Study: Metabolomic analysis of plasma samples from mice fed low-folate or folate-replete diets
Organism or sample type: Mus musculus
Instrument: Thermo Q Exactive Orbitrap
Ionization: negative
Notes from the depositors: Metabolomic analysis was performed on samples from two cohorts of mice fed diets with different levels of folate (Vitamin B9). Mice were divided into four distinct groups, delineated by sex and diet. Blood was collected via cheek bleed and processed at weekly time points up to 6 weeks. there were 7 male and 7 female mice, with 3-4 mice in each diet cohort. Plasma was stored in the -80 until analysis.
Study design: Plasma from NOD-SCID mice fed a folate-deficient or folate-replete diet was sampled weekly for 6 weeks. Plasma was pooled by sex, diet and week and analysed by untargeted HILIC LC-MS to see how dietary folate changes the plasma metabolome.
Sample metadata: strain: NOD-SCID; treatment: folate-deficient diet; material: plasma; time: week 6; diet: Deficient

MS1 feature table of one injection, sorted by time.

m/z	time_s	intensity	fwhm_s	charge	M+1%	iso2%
140.072	455	1.3e5	140	-	-	-
369.111	455	8.4e4	25	-	-	-
850.906	455	4.7e4	13	-	-	-
105.936	456	3.2e5	231	-	-	-
258.015	456	6.5e4	24	-	-	-
311.115	456	5.7e4	16	-	-	-
140.987	456	5.1e4	65	-	-	-
336.131	456	4.9e4	18	-	-	-
361.075	456	4.6e4	13	-	-	-
151.062	457	4.0e5	12	-	-	-
111.020	457	1.1e5	15	-	-	-
869.519	457	8.9e4	5	-	-	-
332.136	457	7.4e4	8	-	-	-
413.138	457	5.7e4	22	-	-	-
215.024	457	4.3e4	18	-	-	-
410.991	457	4.2e4	11	-	-	-
461.978	457	4.1e4	22	-	-	-
333.013	458	1.9e5	12	-	-	-
966.355	458	1.4e5	15	3	125	-
180.058	458	1.3e5	12	-	-	-
966.243	458	1.2e5	8	-	-	-
869.919	458	1.2e5	27	-	-	-
302.136	458	1.0e5	18	-	-	-
870.120	458	7.7e4	16	-	-	-
180.078	458	6.8e4	15	-	-	-
234.922	458	6.8e4	19	-	-	-
255.035	458	6.4e4	11	-	-	-
332.017	458	6.0e4	8	-	-	-
396.867	458	5.3e4	18	-	-	-
406.903	458	5.1e4	73	-	-	-
429.200	458	5.0e4	21	-	-	-
370.870	458	5.0e4	24	-	-	-
432.010	459	2.2e5	15	1	22	-
966.801	459	1.4e5	14	-	-	-
271.094	459	1.3e5	20	-	-	-
310.903	459	1.2e5	21	-	-	-
159.030	459	9.7e4	13	-	-	-
154.063	459	7.0e4	70	-	-	-
363.056	459	5.7e4	14	-	-	-
337.899	459	4.8e4	60	-	-	-
937.633	459	4.6e4	15	-	-	-
380.906	459	4.1e4	14	-	-	-
306.077	459	3.9e4	39	-	-	-
405.105	461	3.4e5	15	1	23	-
586.181	461	1.9e5	11	1	27	-
414.000	461	1.5e5	15	1	22	-
292.892	461	1.4e5	53	-	-	-
421.080	461	9.0e4	19	-	-	-
276.932	461	8.7e4	81	-	-	-
265.074	461	5.7e4	9	-	-	-
870.220	461	5.2e4	19	-	-	-
185.869	461	4.9e4	106	-	-	-
244.120	461	4.9e4	52	-	-	-
380.029	461	4.8e4	13	-	-	-
424.027	461	4.2e4	12	-	-	-
293.892	461	4.0e4	32	-	-	-
399.098	462	4.2e5	13	1	22	-
966.578	462	2.3e5	13	-	-	-
119.050	462	1.8e5	14	-	-	-
594.212	462	1.6e5	13	1	30	78
795.242	462	1.6e5	12	1	58	-
966.912	462	1.4e5	13	-	-	-
409.125	462	1.4e5	14	-	-	-
403.178	462	1.3e5	13	-	-	-
361.141	462	1.1e5	9	-	-	-
238.987	462	1.1e5	14	-	-	-
342.044	462	1.0e5	12	-	-	-
172.071	462	8.7e4	14	-	-	-
372.095	462	8.1e4	20	-	-	-
264.055	462	8.1e4	13	-	-	-
336.022	462	7.6e4	15	-	-	-
442.037	462	5.5e4	12	-	-	-
371.169	462	5.5e4	11	-	-	-
210.078	462	5.4e4	22	-	-	-
602.154	462	4.1e4	9	-	-	-
204.088	462	4.1e4	15	-	-	-
564.186	462	4.1e4	11	-	-	-
138.023	462	4.0e4	5	-	-	-
163.041	463	4.0e5	13	1	10	-
217.120	463	3.9e5	11	1	10	-
189.091	463	3.7e5	14	-	-	-
142.999	463	2.9e5	25	-	-	-
401.183	463	2.3e5	14	-	-	-
233.925	463	1.1e5	27	-	-	-
269.000	463	1.1e5	13	-	-	-
181.064	463	1.0e5	14	-	-	-
342.168	463	1.0e5	14	-	-	-
392.147	463	7.9e4	13	-	-	-
401.158	463	7.5e4	20	-	-	-
604.239	463	6.8e4	13	-	-	-
335.903	463	6.3e4	24	-	-	-
439.996	463	4.8e4	9	-	-	-
389.169	463	4.6e4	14	-	-	-
258.044	463	4.3e4	15	-	-	-
861.556	463	4.3e4	50	-	-	-
440.874	463	3.8e4	25	-	-	-
208.994	464	2.5e5	12	-	-	-
212.076	464	2.4e5	20	-	-	-
415.133	464	1.3e5	16	-	-	-
869.619	464	1.1e5	20	-	-	-
362.019	464	9.9e4	12	-	-	-
245.115	464	9.2e4	16	-	-	-
285.975	464	6.4e4	11	-	-	-
383.113	464	5.9e4	6	-	-	-
573.108	464	5.7e4	13	-	-	-
180.132	464	5.6e4	11	-	-	-
192.099	464	4.3e4	11	-	-	-
270.998	464	4.2e4	16	-	-	-
858.528	464	4.0e4	24	-	-	-
239.093	464	3.8e4	144	-	-	-
228.050	464	3.8e4	18	-	-	-
173.010	465	2.7e5	26	-	-	-
286.971	465	2.4e5	9	-	-	-
119.035	465	1.4e5	18	-	-	-
203.052	465	1.0e5	20	-	-	-
304.982	465	9.8e4	12	-	-	-
869.819	465	9.3e4	27	-	-	-
155.002	465	9.2e4	14	-	-	-
330.997	465	8.9e4	13	-	-	-
253.020	465	8.6e4	20	-	-	-
207.997	465	6.0e4	11	-	-	-
967.134	465	5.7e4	27	-	-	-
302.056	465	5.4e4	16	-	-	-
888.571	465	4.4e4	35	-	-	-
371.135	465	4.4e4	13	-	-	-
360.124	467	2.7e5	31	1	23	-
242.042	467	2.2e5	24	-	-	-
218.023	467	1.3e5	21	-	-	-
427.087	467	5.7e4	18	-	-	-
364.949	467	5.4e4	12	-	-	-
384.001	467	4.8e4	16	-	-	-
431.107	467	4.5e4	12	-	-	-
252.069	467	4.5e4	21	-	-	-
869.719	468	1.5e5	26	-	-	-
215.093	468	7.0e4	124	-	-	-
114.936	469	2.7e5	55	-	-	-
110.025	469	5.2e4	131	-	-	-
88.041	470	1.1e5	19	-	-	-
308.014	470	6.9e4	25	-	-	-
225.056	470	4.0e4	40	-	-	-
289.105	472	2.1e5	27	1	21	-
363.155	472	3.8e4	11	-	-	-
341.173	474	1.5e5	12	1	20	-
326.063	474	3.9e4	11	-	-	-
324.073	475	2.2e5	19	-	-	-
246.099	475	9.1e4	12	-	-	-
304.081	475	5.5e4	11	-	-	-
131.046	475	4.9e4	18	-	-	-
141.017	475	4.4e4	12	-	-	-
230.104	475	3.8e4	13	-	-	-
222.099	476	1.8e5	11	-	-	-
216.088	476	1.6e5	11	-	-	-
99.045	476	4.4e4	155	-	-	-
327.160	476	4.1e4	8	-	-	-
101.025	477	3.5e5	15	-	-	-
216.100	477	1.2e5	19	-	-	-
158.119	477	6.8e4	11	-	-	-
159.078	477	5.1e4	13	-	-	-
868.695	477	4.7e4	5	-	-	-
245.044	477	4.7e4	15	-	-	-
290.069	478	4.3e4	12	-	-	-
283.069	480	8.4e4	15	-	-	-
259.076	481	7.3e4	11	-	-	-
416.081	481	6.2e4	18	-	-	-
360.133	482	5.1e4	10	-	-	-
190.036	482	4.0e4	88	-	-	-
225.089	483	1.1e5	15	-	-	-
299.069	483	9.2e4	11	-	-	-
343.115	483	7.0e4	11	-	-	-
132.067	483	4.7e4	18	-	-	-
176.057	483	4.3e4	15	-	-	-
283.030	484	4.1e5	14	1	6	-
313.068	484	2.4e5	12	1	13	-
360.012	484	1.9e5	15	-	-	-
215.033	484	1.6e5	15	-	-	-
438.985	484	1.5e5	13	1	23	-
306.102	484	9.7e4	11	-	-	-
253.093	484	5.3e4	13	-	-	-
148.991	484	5.0e4	14	-	-	-
134.973	484	4.7e4	27	-	-	-
379.070	484	4.1e4	14	-	-	-
282.034	485	1.0e5	13	-	-	-
187.062	485	6.2e4	70	-	-	-
264.097	485	5.2e4	17	-	-	-
305.082	485	4.3e4	22	-	-	-
206.031	485	3.9e4	38	-	-	-
366.110	487	1.4e5	12	-	-	-
194.940	487	8.4e4	28	-	-	-
251.078	487	8.4e4	10	-	-	-
383.115	487	7.0e4	13	-	-	-
217.030	487	5.7e4	14	-	-	-
153.017	487	4.4e4	14	-	-	-
298.914	488	6.6e4	34	-	-	-
137.987	488	6.5e4	14	-	-	-
201.125	488	5.4e4	11	-	-	-
239.104	488	4.0e4	11	-	-	-
132.031	489	3.4e5	12	-	-	-
301.105	489	1.1e5	11	-	-	-
342.121	489	1.0e5	12	-	-	-
114.020	489	7.3e4	19	-	-	-
